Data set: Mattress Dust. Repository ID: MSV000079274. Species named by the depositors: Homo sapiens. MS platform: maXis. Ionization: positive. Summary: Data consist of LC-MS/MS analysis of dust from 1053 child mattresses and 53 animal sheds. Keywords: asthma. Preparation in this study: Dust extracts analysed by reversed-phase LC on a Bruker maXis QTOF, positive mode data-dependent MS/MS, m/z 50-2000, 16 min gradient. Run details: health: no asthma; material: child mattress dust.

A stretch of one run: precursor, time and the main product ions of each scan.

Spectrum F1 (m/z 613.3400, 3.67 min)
peak_mz: [303.049, 613.339]
RelativeIntensity: [53, 1000]

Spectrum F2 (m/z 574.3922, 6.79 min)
peak_mz: [261.128, 574.391]
RelativeIntensity: [53, 1000]

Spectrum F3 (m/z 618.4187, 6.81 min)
peak_mz: [261.127, 305.156, 618.418]
RelativeIntensity: [28, 48, 1000]

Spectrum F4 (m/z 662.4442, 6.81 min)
peak_mz: [662.444]
RelativeIntensity: [1000]

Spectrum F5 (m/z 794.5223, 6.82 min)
peak_mz: [794.522]
RelativeIntensity: [1000]

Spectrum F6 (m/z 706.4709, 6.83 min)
peak_mz: [706.472]
RelativeIntensity: [1000]

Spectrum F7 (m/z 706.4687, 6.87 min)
peak_mz: [226.215, 228.231, 706.470]
RelativeIntensity: [24, 19, 1000]

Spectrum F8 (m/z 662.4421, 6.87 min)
peak_mz: [226.216, 227.218, 662.444]
RelativeIntensity: [9, 15, 1000]

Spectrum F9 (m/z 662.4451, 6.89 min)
peak_mz: [226.216, 227.212, 228.226, 662.444]
RelativeIntensity: [15, 11, 11, 1000]

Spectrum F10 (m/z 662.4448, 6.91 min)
peak_mz: [226.219, 662.445]
RelativeIntensity: [18, 1000]

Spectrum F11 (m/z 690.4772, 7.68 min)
peak_mz: [355.153, 690.475]
RelativeIntensity: [50, 1000]

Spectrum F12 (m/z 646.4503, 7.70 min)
peak_mz: [253.215, 646.450]
RelativeIntensity: [15, 1000]

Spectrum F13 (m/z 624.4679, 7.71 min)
peak_mz: [254.248, 255.253, 256.253, 414.271, 622.031, 624.459]
RelativeIntensity: [1000, 206, 37, 34, 114, 50]

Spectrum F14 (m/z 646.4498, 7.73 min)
peak_mz: [333.147, 338.272, 646.449]
RelativeIntensity: [108, 44, 1000]

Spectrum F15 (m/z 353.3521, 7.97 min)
peak_mz: [324.326, 353.353]
RelativeIntensity: [141, 1000]

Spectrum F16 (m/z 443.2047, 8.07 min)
peak_mz: [142.938, 340.321, 363.245, 441.409, 443.204]
RelativeIntensity: [154, 54, 57, 43, 1000]

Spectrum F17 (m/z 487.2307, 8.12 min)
peak_mz: [142.938, 310.307, 367.280, 368.281, 401.173, 419.178, 437.194, 487.231]
RelativeIntensity: [127, 49, 97, 50, 35, 44, 38, 1000]

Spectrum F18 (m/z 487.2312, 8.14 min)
peak_mz: [142.938, 310.309, 367.282, 368.295, 401.172, 407.277, 419.174, 487.230]
RelativeIntensity: [108, 121, 49, 41, 38, 40, 72, 1000]

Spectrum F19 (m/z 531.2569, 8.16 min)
peak_mz: [142.939, 201.113, 411.307, 451.292, 531.257]
RelativeIntensity: [66, 34, 98, 46, 1000]

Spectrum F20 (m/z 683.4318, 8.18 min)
peak_mz: [371.169, 683.433]
RelativeIntensity: [53, 1000]

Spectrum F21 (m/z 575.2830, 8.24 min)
peak_mz: [215.128, 283.264, 455.335, 495.333, 575.283]
RelativeIntensity: [56, 57, 101, 43, 1000]

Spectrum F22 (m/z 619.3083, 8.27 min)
peak_mz: [319.223, 320.224, 499.359, 619.309]
RelativeIntensity: [59, 23, 83, 1000]

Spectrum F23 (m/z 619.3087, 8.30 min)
peak_mz: [499.362, 500.363, 616.443, 619.308]
RelativeIntensity: [96, 33, 45, 1000]

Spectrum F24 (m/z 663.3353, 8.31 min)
peak_mz: [543.390, 660.469, 663.335]
RelativeIntensity: [43, 38, 1000]

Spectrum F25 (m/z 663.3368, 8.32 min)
peak_mz: [543.387, 544.396, 663.335]
RelativeIntensity: [51, 37, 1000]

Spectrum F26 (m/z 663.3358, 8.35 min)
peak_mz: [543.381, 663.336]
RelativeIntensity: [40, 1000]

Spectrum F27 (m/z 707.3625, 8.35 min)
peak_mz: [587.412, 707.360]
RelativeIntensity: [42, 1000]

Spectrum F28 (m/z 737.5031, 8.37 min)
peak_mz: [737.502]
RelativeIntensity: [1000]

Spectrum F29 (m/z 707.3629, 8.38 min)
peak_mz: [184.075, 587.412, 707.363]
RelativeIntensity: [60, 73, 1000]

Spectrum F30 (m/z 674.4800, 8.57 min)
peak_mz: [282.284, 283.279, 674.480]
RelativeIntensity: [32, 26, 1000]
